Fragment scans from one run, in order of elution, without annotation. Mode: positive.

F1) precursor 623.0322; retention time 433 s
0-25% | 393.964 / 413.971 / 415.967 / 455.981 / 475.992 / 541.006
25-100% | 477.985 / 540.003 / 558.014 / 623.031

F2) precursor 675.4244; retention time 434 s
0-25% | 343.180 / 359.211 / 371.174 / 373.189
25-100% | 341.199 / 355.180 / 357.194 / 672.401 / 673.408 / 675.422

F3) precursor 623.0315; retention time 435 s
0-25% | 351.951 / 393.965 / 413.970 / 455.983 / 475.989 / 541.005
25-100% | 477.985 / 540.004 / 558.016 / 623.032

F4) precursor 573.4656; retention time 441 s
25-100% | 95.058 / 105.044 / 107.059 / 121.077 / 133.077 / 135.093 / 147.094 / 149.111 / 159.096 / 161.112

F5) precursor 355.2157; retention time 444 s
0-25% | 133.079 / 135.057 / 161.076 / 181.086 / 247.091 / 289.103 / 310.338 / 311.186 / 353.160
25-100% | 355.215

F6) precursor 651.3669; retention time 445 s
0-25% | 147.095 / 338.172 / 339.180 / 353.200 / 355.180 / 356.184 / 651.368
25-100% | 337.168

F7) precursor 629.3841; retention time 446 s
0-25% | 177.072 / 237.149 / 251.165 / 279.162 / 627.417
25-100% | 147.095 / 255.162 / 269.177 / 297.173 / 315.185

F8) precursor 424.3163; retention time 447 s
0-25% | 136.050 / 150.067 / 178.100 / 206.135 / 220.151 / 346.299 / 360.315 / 361.319 / 409.293
25-100% | 424.316

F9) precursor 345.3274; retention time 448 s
25-100% | 71.055 / 75.014 / 85.072 / 93.026 / 119.062 / 133.077 / 145.079 / 159.096 / 177.143 / 285.207

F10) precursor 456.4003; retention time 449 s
0-25% | 86.003 / 95.058 / 144.080 / 145.083 / 295.288 / 313.301 / 397.324 / 398.327
25-100% | 84.999 / 456.400

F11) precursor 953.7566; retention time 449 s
0-25% | 75.014 / 85.072 / 93.027 / 133.026 / 253.276 / 327.317 / 346.331 / 347.334 / 423.341
25-100% | 345.327

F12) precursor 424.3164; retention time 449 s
0-25% | 136.050 / 150.068 / 178.101 / 206.135 / 220.151 / 360.315 / 361.319 / 409.294 / 422.301
25-100% | 424.316

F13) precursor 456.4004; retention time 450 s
0-25% | 86.003 / 95.059 / 109.076 / 123.093 / 144.079 / 295.288 / 397.325 / 398.330
25-100% | 84.999 / 456.400

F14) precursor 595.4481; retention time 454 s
0-25% | 172.082 / 181.087 / 306.201 / 310.212 / 311.223 / 533.255 / 534.254 / 593.274 / 593.419
25-100% | 309.208

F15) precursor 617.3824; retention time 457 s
0-25% | 175.090 / 191.050 / 257.137 / 285.134 / 301.164 / 340.187 / 357.195 / 540.004
25-100% | 300.158 / 339.184

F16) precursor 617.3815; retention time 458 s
0-25% | 175.090 / 191.049 / 257.137 / 285.134 / 301.165 / 340.188 / 357.195 / 540.006
25-100% | 300.159 / 339.184

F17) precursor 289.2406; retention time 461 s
25-100% | 93.042 / 95.058 / 105.044 / 107.059 / 109.075 / 119.061 / 121.077 / 145.079 / 147.094 / 149.111

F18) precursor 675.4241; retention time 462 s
25-100% | 339.183 / 341.200 / 343.214 / 355.179 / 357.195 / 359.210 / 371.175 / 373.192 / 673.414 / 675.427

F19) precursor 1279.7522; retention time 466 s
0-25% | 338.172 / 339.175 / 355.180 / 356.182 / 652.370 / 653.373 / 655.397 / 657.413
25-100% | 337.168 / 651.367

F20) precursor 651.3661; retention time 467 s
0-25% | 85.000 / 121.076 / 338.172 / 339.176 / 339.243 / 355.178 / 356.180 / 523.523 / 651.365
25-100% | 337.168

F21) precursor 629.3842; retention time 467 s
0-25% | 107.060 / 151.090 / 255.161 / 339.184
25-100% | 177.072 / 297.172 / 315.185 / 341.201 / 626.426 / 627.432

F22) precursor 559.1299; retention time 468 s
0-25% | 151.091 / 159.097 / 223.047 / 224.051 / 225.038 / 357.057 / 457.289 / 458.297 / 557.373
25-100% | 559.129

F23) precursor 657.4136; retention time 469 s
0-25% | 339.185 / 355.180 / 357.195
25-100% | 340.191 / 341.199 / 342.204 / 654.565 / 655.400 / 655.570 / 657.415

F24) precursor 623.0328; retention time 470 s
0-25% | 331.944 / 393.964 / 415.965 / 455.983 / 475.991 / 541.007
25-100% | 477.986 / 540.004 / 558.016 / 623.033

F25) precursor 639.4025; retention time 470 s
0-25% | 323.187 / 324.195 / 326.208 / 327.211 / 337.169 / 339.182 / 353.164 / 637.389 / 639.402
25-100% | 325.204

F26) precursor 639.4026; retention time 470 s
0-25% | 323.188 / 324.194 / 326.207 / 327.211 / 337.167 / 339.183 / 353.164 / 637.395 / 639.402
25-100% | 325.204

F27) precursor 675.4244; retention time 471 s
0-25% | 339.184 / 342.203 / 343.212 / 355.180 / 357.194 / 359.211 / 371.175 / 673.413 / 675.425
25-100% | 341.200

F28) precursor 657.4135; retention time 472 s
0-25% | 311.151 / 325.203 / 339.183 / 339.243
25-100% | 341.198 / 355.179 / 654.567 / 655.400 / 655.571 / 657.411

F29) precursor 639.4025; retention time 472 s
0-25% | 324.194 / 326.209 / 337.170 / 338.174 / 339.182 / 341.199 / 637.395
25-100% | 323.188 / 325.204 / 639.403

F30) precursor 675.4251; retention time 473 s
0-25% | 339.184 / 342.203 / 343.215 / 355.179 / 357.194 / 359.212 / 371.174
25-100% | 341.200 / 673.413 / 675.429

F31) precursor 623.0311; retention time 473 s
0-25% | 393.963 / 413.971 / 415.966 / 455.983 / 475.989 / 558.016 / 621.394
25-100% | 477.986 / 540.004 / 623.032

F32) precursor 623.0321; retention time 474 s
0-25% | 393.964 / 413.971 / 415.968 / 455.984 / 475.990 / 541.009
25-100% | 477.986 / 540.004 / 558.015 / 623.032

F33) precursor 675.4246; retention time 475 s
0-25% | 339.184 / 340.191 / 342.201 / 355.180 / 357.193 / 371.174
25-100% | 341.200 / 343.216 / 673.415 / 675.426

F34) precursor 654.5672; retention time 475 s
0-25% | 85.000 / 337.167 / 338.176 / 339.183 / 339.245 / 341.198 / 353.200 / 355.179 / 652.551
25-100% | 654.565

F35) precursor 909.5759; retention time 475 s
0-25% | 459.303 / 460.308 / 473.248 / 501.243 / 849.559 / 850.561 / 905.534 / 906.528 / 907.552
25-100% | 909.576

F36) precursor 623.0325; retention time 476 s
0-25% | 341.198 / 393.964 / 413.972 / 415.966 / 455.983 / 475.992 / 558.015
25-100% | 477.985 / 540.005 / 623.031

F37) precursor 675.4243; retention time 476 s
0-25% | 339.185 / 343.214 / 371.175
25-100% | 213.073 / 340.192 / 341.199 / 356.186 / 357.194 / 673.409 / 675.425

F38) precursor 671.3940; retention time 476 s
0-25% | 355.180 / 355.214 / 371.177 / 669.412
25-100% | 213.072 / 339.183 / 340.191 / 341.198 / 356.187 / 357.194

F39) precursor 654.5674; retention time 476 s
0-25% | 84.999 / 299.188 / 339.183 / 339.243 / 342.205 / 355.179 / 652.549
25-100% | 165.071 / 341.199 / 654.567

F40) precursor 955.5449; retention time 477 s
0-25% | 333.234 / 365.097 / 517.278 / 679.331 / 680.333 / 681.342 / 793.488 / 794.493
25-100% | 955.545

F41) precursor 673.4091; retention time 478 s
0-25% | 255.122 / 339.184 / 355.179 / 671.407
25-100% | 213.073 / 340.191 / 341.197 / 356.187 / 357.194 / 673.409

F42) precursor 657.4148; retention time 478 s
0-25% | 84.999 / 339.185 / 339.243 / 342.203 / 355.180 / 655.401
25-100% | 341.199 / 654.567 / 655.571 / 657.414

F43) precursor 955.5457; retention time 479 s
0-25% | 347.089 / 639.403 / 641.412 / 653.316 / 679.330 / 680.336 / 681.334 / 793.485 / 794.490
25-100% | 955.545

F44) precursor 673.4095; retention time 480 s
25-100% | 339.183 / 340.191 / 341.199 / 355.178 / 355.215 / 356.186 / 357.194 / 371.175 / 671.424 / 673.412

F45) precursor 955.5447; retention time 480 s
0-25% | 307.218 / 341.199 / 641.422 / 653.317 / 654.318 / 679.329 / 705.347 / 706.350 / 793.490
25-100% | 955.545

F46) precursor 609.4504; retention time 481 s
25-100% | 119.061 / 133.077 / 135.094 / 159.096 / 201.146 / 267.197 / 285.211 / 307.216 / 607.401 / 609.449

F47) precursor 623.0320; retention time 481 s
0-25% | 393.965 / 413.971 / 415.968 / 455.983 / 475.990 / 541.006
25-100% | 477.987 / 540.004 / 558.013 / 623.033

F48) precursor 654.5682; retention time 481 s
0-25% | 85.000 / 309.209 / 339.184 / 339.244 / 340.190 / 341.199 / 355.179 / 357.195 / 652.551
25-100% | 654.567

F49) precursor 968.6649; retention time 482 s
0-25% | 104.081 / 132.079 / 314.090 / 545.365 / 546.367 / 562.373 / 563.373 / 564.376
25-100% | 544.361 / 968.665

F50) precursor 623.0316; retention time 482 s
0-25% | 393.963 / 413.972 / 415.965 / 455.984 / 475.990 / 541.007
25-100% | 477.986 / 540.004 / 558.015 / 623.032

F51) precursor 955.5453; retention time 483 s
0-25% | 121.077 / 133.077 / 331.216 / 359.250 / 560.357 / 641.420 / 938.618 / 953.549 / 953.608
25-100% | 955.545

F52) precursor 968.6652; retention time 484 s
0-25% | 104.079 / 132.081 / 314.090 / 545.366 / 546.367 / 562.374 / 563.374 / 564.381
25-100% | 544.363 / 968.665

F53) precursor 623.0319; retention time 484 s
0-25% | 331.944 / 393.963 / 413.970 / 415.966 / 455.984 / 475.991
25-100% | 477.986 / 540.004 / 558.015 / 623.032

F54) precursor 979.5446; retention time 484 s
0-25% | 341.199 / 342.204 / 659.427 / 661.408 / 677.315 / 705.349 / 976.655 / 976.702 / 977.648
25-100% | 979.547

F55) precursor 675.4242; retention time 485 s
0-25% | 355.214
25-100% | 339.185 / 341.199 / 342.204 / 343.214 / 355.180 / 356.187 / 357.194 / 673.414 / 675.423

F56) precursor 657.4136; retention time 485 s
0-25% | 85.000 / 339.184 / 342.204 / 357.194 / 655.401
25-100% | 341.200 / 355.180 / 654.567 / 655.569 / 657.414

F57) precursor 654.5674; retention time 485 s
0-25% | 85.000 / 339.183 / 339.244 / 342.206 / 353.199 / 355.181 / 357.196 / 652.552
25-100% | 341.200 / 654.567

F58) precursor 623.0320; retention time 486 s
0-25% | 331.944 / 393.965 / 413.972 / 415.968 / 455.985 / 475.989 / 558.016
25-100% | 477.987 / 540.004 / 623.033

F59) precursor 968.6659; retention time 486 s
0-25% | 104.080 / 132.078 / 314.091 / 546.369 / 562.374 / 563.374 / 926.580
25-100% | 544.362 / 545.365 / 968.664

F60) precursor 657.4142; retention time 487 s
0-25% | 84.999 / 339.184 / 355.180 / 357.194 / 655.407
25-100% | 341.200 / 342.203 / 654.567 / 655.571 / 657.414

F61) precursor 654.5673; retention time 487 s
0-25% | 84.999 / 339.185 / 339.244 / 342.205 / 353.200 / 355.178 / 357.196 / 652.550
25-100% | 341.200 / 654.567

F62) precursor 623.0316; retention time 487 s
0-25% | 393.964 / 413.972 / 415.968 / 455.983 / 475.991 / 541.005
25-100% | 477.985 / 540.004 / 558.014 / 623.031

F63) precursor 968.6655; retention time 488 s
0-25% | 104.080 / 132.078 / 314.089 / 545.365 / 546.369 / 562.372 / 563.376 / 657.585
25-100% | 544.361 / 968.665

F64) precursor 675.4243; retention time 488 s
25-100% | 339.184 / 341.200 / 343.215 / 355.181 / 356.187 / 357.194 / 359.208 / 371.174 / 673.416 / 675.430

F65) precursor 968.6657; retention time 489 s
0-25% | 104.080 / 132.078 / 314.088 / 546.370 / 563.377 / 657.407
25-100% | 544.362 / 545.364 / 562.372 / 968.665

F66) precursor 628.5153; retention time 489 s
0-25% | 84.999 / 145.027 / 151.126 / 169.138 / 204.108 / 339.183 / 341.199 / 626.425
25-100% | 625.420 / 628.515

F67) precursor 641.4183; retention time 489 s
0-25% | 264.255 / 342.204 / 357.194 / 500.479 / 502.495 / 518.491 / 520.506 / 639.403
25-100% | 341.200 / 641.417

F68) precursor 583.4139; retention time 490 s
25-100% | 119.060 / 121.076 / 131.062 / 133.078 / 157.079 / 159.095 / 161.112 / 171.097 / 173.113 / 581.416

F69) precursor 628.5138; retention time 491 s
0-25% | 85.000 / 145.027 / 151.126 / 169.141 / 339.185 / 341.200 / 355.180
25-100% | 625.421 / 626.425 / 628.514

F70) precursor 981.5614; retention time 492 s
0-25% | 333.234 / 347.089 / 679.331 / 680.337 / 681.338 / 705.350 / 706.349 / 819.505 / 820.508
25-100% | 981.560

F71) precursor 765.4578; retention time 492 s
0-25% | 184.055 / 428.367 / 429.375 / 489.242 / 490.247 / 517.277 / 518.278 / 762.588 / 763.500
25-100% | 765.458

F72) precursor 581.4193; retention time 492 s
25-100% | 135.093 / 147.095 / 157.079 / 159.095 / 171.098 / 173.112 / 183.099 / 241.181 / 305.201 / 581.411

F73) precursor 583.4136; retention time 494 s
25-100% | 119.060 / 143.062 / 145.079 / 157.080 / 159.096 / 171.097 / 173.114 / 197.114 / 199.131 / 209.115

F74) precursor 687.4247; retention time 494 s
0-25% | 327.184 / 342.202 / 353.199 / 356.182 / 369.194 / 371.210
25-100% | 341.200 / 355.180 / 370.203 / 685.409

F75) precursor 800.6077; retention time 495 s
0-25% | 104.080 / 132.078 / 185.058 / 333.236 / 797.517 / 797.626 / 798.528 / 798.633
25-100% | 184.055 / 800.608

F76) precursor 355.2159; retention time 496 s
0-25% | 81.040 / 109.075 / 124.063 / 133.079 / 147.101 / 183.012 / 230.126 / 291.928 / 353.166
25-100% | 355.217

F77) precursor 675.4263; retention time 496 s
25-100% | 339.183 / 341.199 / 343.215 / 355.182 / 357.195 / 371.175 / 529.518 / 672.430 / 673.432 / 675.431

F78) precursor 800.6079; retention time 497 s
0-25% | 104.080 / 124.977 / 132.079 / 185.059 / 307.216 / 797.515 / 797.626 / 798.632
25-100% | 184.055 / 800.607

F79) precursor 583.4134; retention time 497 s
25-100% | 107.059 / 135.094 / 145.080 / 149.110 / 159.097 / 171.097 / 173.112 / 197.114 / 269.165 / 583.405

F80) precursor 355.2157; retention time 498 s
0-25% | 99.017 / 121.079 / 159.099 / 163.054 / 171.092 / 197.118 / 275.152 / 353.166
25-100% | 355.215

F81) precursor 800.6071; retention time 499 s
0-25% | 104.080 / 132.078 / 178.087 / 185.057 / 186.061 / 544.366 / 797.631 / 798.633
25-100% | 184.055 / 800.606

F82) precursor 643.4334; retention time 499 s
0-25% | 264.256 / 341.198 / 358.198 / 500.480 / 502.494 / 518.489
25-100% | 357.195 / 520.505 / 641.418 / 643.433

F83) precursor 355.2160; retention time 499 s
0-25% | 93.044 / 109.041 / 121.074 / 147.057 / 161.075 / 183.097 / 187.130 / 249.035 / 339.183
25-100% | 355.217

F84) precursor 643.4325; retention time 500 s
0-25% | 264.256 / 325.204 / 500.480 / 518.490
25-100% | 341.200 / 357.195 / 502.495 / 520.506 / 641.418 / 643.434

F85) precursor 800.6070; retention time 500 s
0-25% | 104.080 / 105.083 / 132.078 / 185.057 / 741.456 / 797.626 / 798.590 / 798.634
25-100% | 184.055 / 800.607

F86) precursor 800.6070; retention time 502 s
0-25% | 86.067 / 104.080 / 132.078 / 185.057 / 186.060 / 797.539 / 797.627 / 798.584
25-100% | 184.055 / 800.607

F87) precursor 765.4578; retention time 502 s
0-25% | 428.367 / 491.258 / 492.259 / 515.254 / 516.267 / 762.478 / 762.585
25-100% | 184.055 / 763.500 / 765.458

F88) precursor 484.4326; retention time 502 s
0-25% | 86.003 / 95.059 / 144.079 / 425.355 / 426.360 / 441.275 / 481.358 / 482.353
25-100% | 84.999 / 484.433

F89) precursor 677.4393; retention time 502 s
25-100% | 341.199 / 343.215 / 359.212 / 360.213 / 367.216 / 371.177 / 507.268 / 674.453 / 675.441 / 677.436

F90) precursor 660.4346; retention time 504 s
0-25% | 339.183 / 343.213 / 371.174
25-100% | 341.199 / 342.203 / 355.179 / 357.194 / 657.415 / 658.421 / 660.435

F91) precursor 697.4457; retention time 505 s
0-25% | 107.060 / 159.096 / 354.204 / 355.182 / 355.208 / 639.429 / 697.446
25-100% | 353.201 / 637.423 / 638.427

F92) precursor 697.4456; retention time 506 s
0-25% | 107.060 / 354.204 / 355.180 / 639.429 / 695.380 / 695.482 / 697.445
25-100% | 353.200 / 637.424 / 638.426

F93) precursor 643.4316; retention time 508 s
0-25% | 325.203 / 355.179 / 357.193 / 498.466 / 502.495 / 516.476 / 520.507
25-100% | 341.200 / 641.418 / 643.433

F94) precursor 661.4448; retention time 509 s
0-25% | 327.220
25-100% | 339.183 / 341.200 / 343.214 / 355.181 / 357.194 / 359.211 / 658.438 / 659.433 / 661.445

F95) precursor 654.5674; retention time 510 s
0-25% | 84.999 / 144.079 / 237.206 / 339.184 / 339.244 / 340.249 / 341.198 / 355.181 / 369.195
25-100% | 654.567

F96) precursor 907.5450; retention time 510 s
0-25% | 104.081 / 659.364 / 698.427 / 768.475 / 769.477 / 851.556 / 904.596 / 905.610
25-100% | 767.473 / 907.544

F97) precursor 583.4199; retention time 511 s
25-100% | 119.061 / 133.078 / 135.093 / 145.078 / 147.094 / 159.096 / 161.112 / 173.113 / 307.216 / 333.232

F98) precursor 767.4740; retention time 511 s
0-25% | 133.079 / 161.112 / 184.055 / 331.216 / 333.233 / 491.258 / 492.261 / 517.275 / 518.276
25-100% | 767.473

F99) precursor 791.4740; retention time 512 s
0-25% | 184.055 / 243.070 / 515.258 / 516.263 / 517.274 / 518.278 / 519.283 / 788.569 / 789.521
25-100% | 791.474

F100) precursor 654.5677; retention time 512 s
0-25% | 85.000 / 144.080 / 248.188 / 257.234 / 339.184 / 339.243 / 341.198 / 355.179 / 652.467
25-100% | 654.567

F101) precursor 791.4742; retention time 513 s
0-25% | 104.080 / 515.260 / 516.263 / 517.271 / 518.281 / 788.563 / 789.520 / 789.557
25-100% | 184.055 / 791.475

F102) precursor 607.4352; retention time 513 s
25-100% | 135.093 / 145.080 / 159.097 / 173.112 / 323.190 / 353.162 / 355.180 / 371.173 / 605.381 / 605.425

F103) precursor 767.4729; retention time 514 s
0-25% | 309.209 / 325.202 / 333.232 / 428.362 / 491.259 / 517.274 / 518.281 / 765.512
25-100% | 184.054 / 767.474

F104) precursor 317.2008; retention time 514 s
25-100% | 105.043 / 107.059 / 119.061 / 131.062 / 133.077 / 145.080 / 157.081 / 159.096 / 161.075 / 183.099

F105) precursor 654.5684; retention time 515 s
0-25% | 85.000 / 144.079 / 237.207 / 257.233 / 339.184 / 339.244 / 340.248 / 341.200 / 355.179
25-100% | 654.568

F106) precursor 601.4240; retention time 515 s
25-100% | 121.076 / 133.077 / 135.094 / 145.079 / 147.095 / 159.096 / 161.112 / 173.114 / 583.412 / 601.424

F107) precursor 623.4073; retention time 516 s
0-25% | 310.212 / 311.215 / 337.168 / 338.171 / 393.964 / 477.986 / 540.004 / 558.015 / 623.407
25-100% | 309.208

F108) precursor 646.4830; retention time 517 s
0-25% | 329.257
25-100% | 264.256 / 341.199 / 500.479 / 502.495 / 518.491 / 520.507 / 522.524 / 643.439 / 644.436

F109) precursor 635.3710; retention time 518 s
0-25% | 322.176 / 323.181 / 337.168 / 338.171 / 339.183 / 340.189 / 355.180 / 633.435 / 635.371
25-100% | 321.172

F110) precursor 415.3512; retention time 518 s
0-25% | 95.057 / 133.079 / 147.095 / 157.081 / 159.096 / 163.093 / 175.092 / 379.327
25-100% | 397.341 / 415.350

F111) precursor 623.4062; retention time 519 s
0-25% | 310.212 / 393.965 / 413.970 / 455.984 / 475.987 / 623.409
25-100% | 309.208 / 477.985 / 540.004 / 558.014

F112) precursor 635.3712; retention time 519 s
0-25% | 173.114 / 309.213 / 322.176 / 337.168 / 338.171 / 339.184 / 632.446 / 633.149 / 633.439
25-100% | 321.172

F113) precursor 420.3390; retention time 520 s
0-25% | 142.100 / 161.105 / 284.940 / 293.283 / 355.218 / 363.364
25-100% | 420.339

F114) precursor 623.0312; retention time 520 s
0-25% | 309.208 / 310.214 / 393.963 / 415.967 / 455.983 / 475.989
25-100% | 477.983 / 540.004 / 558.016 / 623.032

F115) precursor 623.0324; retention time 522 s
0-25% | 309.208 / 393.964 / 413.971 / 455.981 / 475.990 / 541.009 / 558.015
25-100% | 477.986 / 540.005 / 623.032

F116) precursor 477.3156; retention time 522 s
0-25% | 125.038 / 135.020 / 157.082 / 417.290 / 475.391
25-100% | 153.034 / 165.069 / 171.046 / 365.186 / 477.315

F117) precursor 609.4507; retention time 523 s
25-100% | 95.057 / 121.078 / 133.078 / 147.095 / 175.129 / 295.180 / 333.232 / 355.182 / 357.196 / 607.404

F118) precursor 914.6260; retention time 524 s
25-100% | 257.213 / 274.241 / 275.225 / 280.251 / 376.314 / 394.324 / 554.492 / 555.496 / 572.503 / 573.507

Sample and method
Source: Sarcophyton glaucum
Mass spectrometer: maXis
Latitude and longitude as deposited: 7.26 N, 134.52 E
Method: C18 reverse phase, ESI positive, maXis
Material: soft coral crude extract
Strain: S. glaucum clade D
Extract: dichloromethane-methanol (1:1)
Setting: Short Drop-Off, outer slope
Data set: Sarcophyton coral samples from Palau
Repository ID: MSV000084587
